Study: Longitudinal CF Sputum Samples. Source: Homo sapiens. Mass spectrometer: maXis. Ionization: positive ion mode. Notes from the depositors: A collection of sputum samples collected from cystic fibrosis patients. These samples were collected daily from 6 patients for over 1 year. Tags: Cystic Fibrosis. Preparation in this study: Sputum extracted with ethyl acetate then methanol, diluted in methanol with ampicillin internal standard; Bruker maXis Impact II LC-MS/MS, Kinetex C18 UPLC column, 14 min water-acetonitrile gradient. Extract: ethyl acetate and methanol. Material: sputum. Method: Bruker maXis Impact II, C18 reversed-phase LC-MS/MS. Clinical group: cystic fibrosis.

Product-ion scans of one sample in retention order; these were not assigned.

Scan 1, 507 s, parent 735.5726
> 380.284 22.5
> 379.281 100.0
> 185.079 3.2
> 184.074 47.9

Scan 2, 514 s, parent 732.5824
> 591.567 4.5
> 590.557 4.2
> 589.550 8.3
> 392.291 3.1
> 380.284 5.9
> 379.280 49.0
> 340.289 3.4
> 339.288 12.5
> 337.273 3.2
> 184.074 100.0

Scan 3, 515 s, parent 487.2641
> 487.267 38.1
> 429.209 6.1
> 363.196 6.4
> 335.110 7.7
> 303.114 6.3
> 263.048 8.3
> 248.057 8.0
> 247.056 88.5
> 242.221 19.4
> 241.214 100.0
> 235.149 10.0
> 230.040 6.8
> 199.153 10.0
> 189.013 7.6
> 181.120 6.4
> 176.996 6.7
> 171.004 18.3
> 165.054 8.5
> 115.130 7.8
> 112.019 6.2
> 109.103 8.3
> 95.089 6.6

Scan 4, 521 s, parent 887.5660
> 742.613 8.6
> 709.554 8.1
> 631.571 15.2
> 630.560 16.4
> 629.542 62.1
> 628.533 32.2
> 627.529 100.0
> 626.523 8.4
> 613.435 8.2
> 342.311 12.9
> 341.304 38.7
> 283.020 46.9
> 270.228 8.6
> 267.269 9.1
> 260.140 9.0
> 203.184 10.5
> 191.179 8.1
> 184.073 77.1
> 157.091 8.1
> 146.980 7.9
> 120.094 8.6
> 95.088 11.2

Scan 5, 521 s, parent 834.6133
> 832.577 7.6
> 832.425 7.3
> 831.708 7.6
> 831.584 4.8
> 831.406 15.8
> 830.569 4.4
> 777.608 6.9
> 776.583 12.1
> 775.520 7.1
> 695.632 6.5
> 694.619 6.9
> 653.534 5.4
> 652.587 4.9
> 651.531 10.4
> 649.508 5.2
> 472.356 4.8
> 390.305 5.6
> 363.288 6.7
> 361.274 23.7
> 207.997 6.6
> 185.081 7.4
> 184.075 100.0

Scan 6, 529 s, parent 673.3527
> 673.353 94.6
> 482.968 4.8
> 434.148 21.0
> 433.144 100.0
> 431.218 6.9
> 430.225 10.9
> 429.223 20.7
> 285.129 32.5
> 283.278 6.3
> 282.283 6.1
> 267.119 15.9
> 265.278 6.8
> 264.271 13.1
> 245.141 10.0
> 242.221 17.3
> 241.214 35.4
> 204.088 4.8
> 189.019 11.0
> 184.075 24.5
> 157.017 4.8
> 138.058 14.1
> 79.057 4.7

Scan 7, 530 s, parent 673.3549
> 673.352 73.9
> 611.438 3.3
> 434.147 24.6
> 433.146 100.0
> 430.226 5.3
> 429.224 21.1
> 285.131 23.4
> 267.120 18.0
> 264.271 5.8
> 246.138 4.2
> 245.142 12.0
> 242.220 8.2
> 241.216 27.5
> 204.087 4.6
> 190.019 3.2
> 189.018 9.7
> 187.099 3.6
> 184.074 5.9
> 183.184 3.9
> 138.057 5.2
> 129.054 3.3
> 95.088 3.1

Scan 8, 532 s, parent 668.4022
> 630.611 6.9
> 610.418 9.7
> 487.431 8.7
> 486.421 12.1
> 428.304 3.9
> 427.304 12.3
> 393.153 4.5
> 282.280 6.4
> 265.275 4.5
> 264.268 39.3
> 245.136 47.5
> 242.220 22.3
> 241.217 100.0
> 187.096 17.3
> 186.079 4.1
> 184.082 5.6
> 183.173 3.9
> 169.091 5.1
> 150.035 3.9
> 149.021 6.3
> 138.057 11.7
> 109.108 4.4

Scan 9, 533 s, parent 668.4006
> 630.618 7.8
> 610.421 11.7
> 486.423 9.0
> 428.305 18.4
> 427.309 37.6
> 265.269 6.4
> 265.109 5.1
> 264.270 43.2
> 252.272 5.3
> 246.143 5.4
> 245.140 56.7
> 242.221 10.6
> 241.215 100.0
> 207.068 6.3
> 204.089 14.4
> 187.099 6.0
> 169.089 9.0
> 168.066 10.7
> 149.025 23.0
> 146.983 9.4
> 138.057 12.9
> 111.046 6.8

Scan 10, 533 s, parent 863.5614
> 860.602 10.4
> 859.722 5.7
> 803.564 5.6
> 802.580 5.6
> 678.555 7.7
> 606.565 6.9
> 605.551 34.6
> 604.538 11.4
> 603.656 5.3
> 603.532 37.3
> 540.550 6.2
> 421.375 5.5
> 387.288 6.5
> 364.287 5.5
> 362.368 5.3
> 358.185 5.8
> 258.108 5.8
> 187.109 6.4
> 185.076 11.5
> 184.072 100.0
> 179.197 6.0
> 137.132 6.4

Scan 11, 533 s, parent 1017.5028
> 1017.498 100.0
> 915.624 8.6
> 804.550 6.5
> 773.616 8.2
> 742.563 8.6
> 698.489 8.5
> 655.424 5.9
> 639.290 6.3
> 627.534 6.3
> 618.350 9.9
> 605.555 6.2
> 568.353 6.1
> 528.503 9.5
> 496.354 30.9
> 481.252 6.5
> 374.200 5.8
> 355.257 5.9
> 247.158 7.0
> 213.185 7.1
> 184.075 7.8
> 149.030 7.5
> 142.107 7.1

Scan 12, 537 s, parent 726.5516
> 726.559 23.6
> 668.485 7.7
> 667.486 37.4
> 666.480 100.0
> 589.551 6.4
> 587.535 5.2
> 586.527 6.6
> 585.520 14.2
> 544.496 7.3
> 543.492 36.8
> 542.489 88.5
> 392.291 5.7
> 390.276 7.7
> 339.288 20.9
> 338.277 9.2
> 337.273 40.9
> 184.073 17.6
> 146.984 17.7
> 86.101 3.0

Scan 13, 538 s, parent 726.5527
> 726.562 15.0
> 668.484 6.4
> 667.484 36.3
> 666.558 3.7
> 666.482 81.1
> 589.557 7.4
> 587.540 5.5
> 586.533 4.3
> 585.519 14.3
> 544.499 9.0
> 543.493 39.1
> 542.489 100.0
> 520.511 3.8
> 392.294 5.7
> 390.276 9.4
> 339.290 18.2
> 338.274 9.4
> 337.274 65.8
> 307.300 3.8
> 184.075 20.0
> 146.982 18.1
> 86.103 3.8

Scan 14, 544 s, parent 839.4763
> 839.476 100.0
> 836.658 4.2
> 836.602 4.3
> 835.664 4.8
> 778.586 3.2
> 777.594 3.8
> 776.591 5.6
> 696.638 6.0
> 695.634 6.0
> 656.565 3.1
> 655.559 5.7
> 654.607 4.1
> 654.547 4.6
> 653.548 7.7
> 599.262 10.0
> 595.359 3.3
> 453.212 4.1
> 413.176 7.8
> 363.291 5.1
> 242.220 4.9
> 184.074 51.0
> 146.982 2.8

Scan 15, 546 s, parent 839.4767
> 839.472 100.0
> 836.669 4.6
> 835.656 3.4
> 777.594 4.0
> 696.630 5.8
> 695.638 5.6
> 656.573 3.0
> 653.537 4.8
> 651.550 3.6
> 600.274 4.7
> 599.262 6.5
> 595.336 4.1
> 453.221 3.4
> 429.302 3.6
> 428.297 3.5
> 363.291 6.1
> 245.139 4.3
> 243.223 3.9
> 241.218 6.1
> 185.075 4.6
> 184.074 66.8
> 87.103 3.8

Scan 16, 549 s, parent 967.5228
> 967.521 100.0
> 810.818 7.8
> 794.571 5.9
> 790.563 8.7
> 769.582 5.9
> 768.611 7.7
> 726.554 13.9
> 725.561 16.3
> 628.439 7.8
> 614.398 11.3
> 581.268 7.2
> 479.259 7.8
> 428.311 6.1
> 427.306 10.1
> 374.188 7.8
> 361.269 6.1
> 247.148 6.3
> 227.126 6.7
> 217.147 10.1
> 188.101 6.9
> 184.079 9.0
> 175.135 7.2

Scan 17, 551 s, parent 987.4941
> 987.495 100.0
> 984.561 4.8
> 782.580 3.6
> 768.584 6.8
> 745.541 3.5
> 742.567 5.4
> 740.420 3.2
> 726.565 4.1
> 725.541 4.7
> 667.491 4.9
> 635.765 4.3
> 597.319 3.4
> 581.255 4.7
> 571.432 3.4
> 555.374 3.6
> 537.553 3.4
> 428.307 9.9
> 427.331 3.4
> 373.205 4.7
> 241.218 10.0
> 187.127 5.7
> 187.096 7.9

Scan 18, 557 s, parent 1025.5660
> 1025.566 100.0
> 808.594 3.4
> 781.419 3.5
> 771.473 3.1
> 770.595 4.4
> 768.596 8.4
> 746.342 3.5
> 726.568 8.8
> 618.333 4.8
> 617.312 4.6
> 615.396 3.8
> 614.398 5.6
> 613.405 6.8
> 559.280 3.3
> 431.232 4.6
> 428.311 6.7
> 375.192 2.9
> 328.368 3.6
> 245.138 7.5
> 242.218 3.0
> 241.216 12.3
> 187.095 4.4

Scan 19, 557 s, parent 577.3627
> 577.362 100.0
> 534.441 5.5
> 475.355 6.9
> 445.349 5.4
> 405.260 8.5
> 339.161 6.2
> 337.266 5.6
> 337.170 6.6
> 277.127 14.5
> 277.104 19.3
> 269.124 6.9
> 251.143 5.4
> 251.117 6.5
> 247.239 6.1
> 239.125 8.3
> 233.160 5.9
> 233.107 5.3
> 233.073 7.1
> 229.099 6.8
> 195.081 10.3
> 185.109 6.2
> 164.108 6.6

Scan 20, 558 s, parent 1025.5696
> 1025.563 100.0
> 1021.614 4.2
> 809.821 3.5
> 801.479 3.2
> 800.492 4.1
> 799.474 3.7
> 768.576 6.6
> 746.561 3.4
> 725.551 6.4
> 617.314 3.2
> 614.404 3.7
> 501.218 3.7
> 428.304 8.1
> 427.343 3.7
> 427.301 8.8
> 246.140 5.6
> 245.133 7.3
> 242.222 3.2
> 241.219 12.2
> 222.079 3.9
> 184.074 6.9
> 173.155 3.8

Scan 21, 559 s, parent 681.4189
> 681.417 100.0
> 661.459 7.1
> 598.858 7.0
> 537.517 7.0
> 502.385 6.5
> 500.444 8.3
> 477.313 11.5
> 453.212 24.0
> 438.293 6.3
> 437.286 12.3
> 427.245 7.0
> 415.191 6.5
> 414.238 6.5
> 414.187 15.9
> 413.176 35.7
> 340.295 6.1
> 270.253 9.3
> 269.247 17.9
> 224.076 7.2
> 184.081 9.5
> 169.050 15.3
> 101.078 8.9

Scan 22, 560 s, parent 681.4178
> 681.419 100.0
> 624.441 9.9
> 537.506 5.7
> 500.443 4.9
> 477.318 4.5
> 453.204 7.9
> 437.290 8.3
> 422.347 3.7
> 414.174 4.3
> 413.178 32.9
> 356.119 4.0
> 270.249 6.9
> 269.250 9.4
> 267.119 5.9
> 228.089 3.9
> 227.092 11.2
> 189.105 5.7
> 188.100 3.6
> 184.071 9.7
> 170.054 4.2
> 169.047 6.0
> 138.057 4.2

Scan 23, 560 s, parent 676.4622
> 642.315 5.0
> 583.388 11.2
> 456.348 14.6
> 455.327 13.7
> 413.184 8.5
> 373.184 16.0
> 373.154 4.3
> 311.254 5.6
> 270.252 14.1
> 269.248 62.5
> 266.300 5.6
> 246.141 8.1
> 245.138 20.9
> 227.121 5.0
> 187.093 6.7
> 185.075 5.0
> 184.075 100.0
> 169.090 18.4
> 129.062 4.2
> 125.005 5.7
> 111.046 4.3
> 86.098 5.4

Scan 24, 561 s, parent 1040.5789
> 1040.575 14.0
> 766.333 14.2
> 765.345 17.2
> 637.279 10.4
> 634.355 8.8
> 633.380 10.7
> 618.327 9.2
> 617.313 36.7
> 614.398 16.3
> 613.398 20.9
> 579.232 12.2
> 559.264 18.0
> 431.229 52.8
> 428.304 18.6
> 427.304 67.1
> 393.163 9.6
> 373.185 17.3
> 246.140 17.4
> 245.137 75.4
> 242.217 23.2
> 241.215 100.0
> 187.098 15.7

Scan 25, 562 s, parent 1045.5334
> 1045.529 100.0
> 1041.575 3.3
> 805.321 5.9
> 742.579 3.0
> 725.557 5.6
> 619.278 3.4
> 619.229 7.4
> 617.317 3.2
> 615.306 7.5
> 614.380 4.6
> 432.229 3.4
> 431.220 4.5
> 428.296 5.4
> 427.305 6.1
> 414.222 3.6
> 373.177 3.1
> 246.144 4.4
> 245.136 10.8
> 242.219 3.4
> 241.218 12.5
> 169.086 3.1
> 111.042 2.7

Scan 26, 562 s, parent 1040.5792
> 1040.578 41.7
> 799.481 20.4
> 768.600 18.7
> 766.331 16.6
> 765.327 46.2
> 637.293 16.5
> 633.363 32.0
> 618.321 33.3
> 617.318 42.3
> 613.393 32.3
> 579.234 38.4
> 451.188 16.3
> 431.225 69.1
> 428.312 16.4
> 427.303 64.0
> 393.154 22.3
> 373.180 20.7
> 245.139 87.6
> 242.219 17.8
> 241.216 100.0
> 187.094 16.4
> 109.105 16.0

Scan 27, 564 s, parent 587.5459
> 587.547 100.0
> 585.236 3.6
> 529.390 4.9
> 529.350 8.4
> 485.330 3.8
> 304.095 4.1
> 298.285 3.7
> 283.271 2.9
> 241.136 3.8
> 240.100 11.5
> 184.071 19.3
> 182.025 5.2
> 181.034 10.7
> 163.114 3.2
> 125.001 3.5
> 104.111 3.4

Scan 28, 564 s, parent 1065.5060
> 1065.497 100.0
> 1062.536 8.8
> 1061.554 9.2
> 1061.509 8.5
> 1045.685 6.7
> 728.552 8.7
> 726.559 8.3
> 725.573 10.5
> 720.604 6.3
> 703.575 9.2
> 666.485 14.0
> 633.357 7.8
> 519.495 14.2
> 518.493 12.7
> 487.262 6.4
> 366.145 8.8
> 245.139 8.9
> 242.215 14.3
> 241.217 10.4
> 204.090 18.7
> 184.078 8.6
> 168.066 10.5

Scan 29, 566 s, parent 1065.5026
> 1065.503 100.0
> 1062.568 4.3
> 1061.579 6.8
> 808.601 7.2
> 808.566 4.0
> 782.581 4.0
> 725.556 11.2
> 720.584 5.3
> 679.507 4.2
> 614.435 4.5
> 611.535 4.0
> 519.495 15.4
> 518.473 8.1
> 501.477 6.5
> 431.232 4.0
> 374.182 4.1
> 245.139 6.7
> 243.235 8.3
> 242.220 15.9
> 241.218 11.3
> 207.060 4.3
> 184.076 20.9

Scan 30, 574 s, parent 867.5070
> 867.506 100.0
> 864.624 4.6
> 746.625 3.9
> 624.368 5.1
> 623.373 7.6
> 605.550 5.8
> 603.527 4.1
> 566.202 3.8
> 467.301 4.4
> 453.204 7.8
> 431.234 3.9
> 414.190 4.3
> 413.174 12.6
> 337.237 4.4
> 270.261 6.5
> 269.248 5.6
> 245.133 5.1
> 212.207 4.2
> 187.100 3.7
> 186.075 3.6
> 185.078 4.2
> 184.075 63.0
